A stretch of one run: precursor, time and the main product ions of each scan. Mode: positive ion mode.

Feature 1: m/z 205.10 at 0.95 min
57.01	16
58.01	4
58.04	3
59.03	4
60.05	16
61.05	7
84.04	7
84.99	100
85.04	4
85.99	89
144.98	11
144.99	11
145.99	5
204.97	17
205.00	21
205.03	67

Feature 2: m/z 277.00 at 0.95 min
119.95	99
208.92	43
277.09	100

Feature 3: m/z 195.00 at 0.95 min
55.03	59
70.03	100

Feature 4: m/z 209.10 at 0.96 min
141.01	27
208.98	100

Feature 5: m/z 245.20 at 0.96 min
108.90	14
133.95	30
133.96	6
158.93	25
159.93	17
176.94	100
176.97	13

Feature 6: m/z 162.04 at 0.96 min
57.00	14
58.04	44
59.04	9
60.05	48
61.00	1
84.99	43
102.04	39
102.99	56
162.04	100

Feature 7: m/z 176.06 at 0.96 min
60.02	4
61.03	3
68.02	3
70.03	100
71.03	30
86.02	2
113.02	35
114.00	7
115.03	3
116.02	4
117.02	5
130.04	2
131.04	3
159.00	16
175.98	2
176.02	3
176.04	8

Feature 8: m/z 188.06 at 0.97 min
58.04	100
72.05	64
82.02	8
84.04	77
100.03	19
114.04	80
171.06	25
188.03	64
188.05	51

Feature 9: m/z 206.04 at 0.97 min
58.04	20
59.96	13
60.05	41
84.99	60
85.00	32
86.99	32
102.96	31
146.98	32
205.97	56
206.03	100

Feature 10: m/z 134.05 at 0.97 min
58.04	4
68.02	7
69.02	5
69.99	21
70.00	3
71.02	12
73.99	100
77.00	7
86.05	8
87.98	7
88.00	39
88.03	8
98.05	3
134.05	9

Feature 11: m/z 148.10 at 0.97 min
56.02	33
57.02	4
83.74	2
84.00	100
85.01	24
102.01	14
129.99	9
130.99	9
147.99	6

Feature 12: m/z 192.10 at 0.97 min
55.03	5
56.02	12
58.04	4
59.02	25
69.04	6
70.03	18
80.01	7
81.03	9
96.03	5
98.05	58
112.06	4
114.04	10
116.05	27
156.06	27
174.07	100
191.93	8
191.94	13
192.07	90

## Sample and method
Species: Homo sapiens
Acquired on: ABI Sciex 5600 TripleTOF
Preparation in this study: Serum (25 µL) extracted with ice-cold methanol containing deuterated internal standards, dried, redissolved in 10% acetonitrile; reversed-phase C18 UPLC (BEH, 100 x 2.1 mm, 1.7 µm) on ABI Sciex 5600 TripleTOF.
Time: 4 weeks on diet
Method: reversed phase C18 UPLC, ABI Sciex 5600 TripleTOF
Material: serum
Treatment: standardized isocaloric diet
Sample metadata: diluted factor: 2.5
Dataset: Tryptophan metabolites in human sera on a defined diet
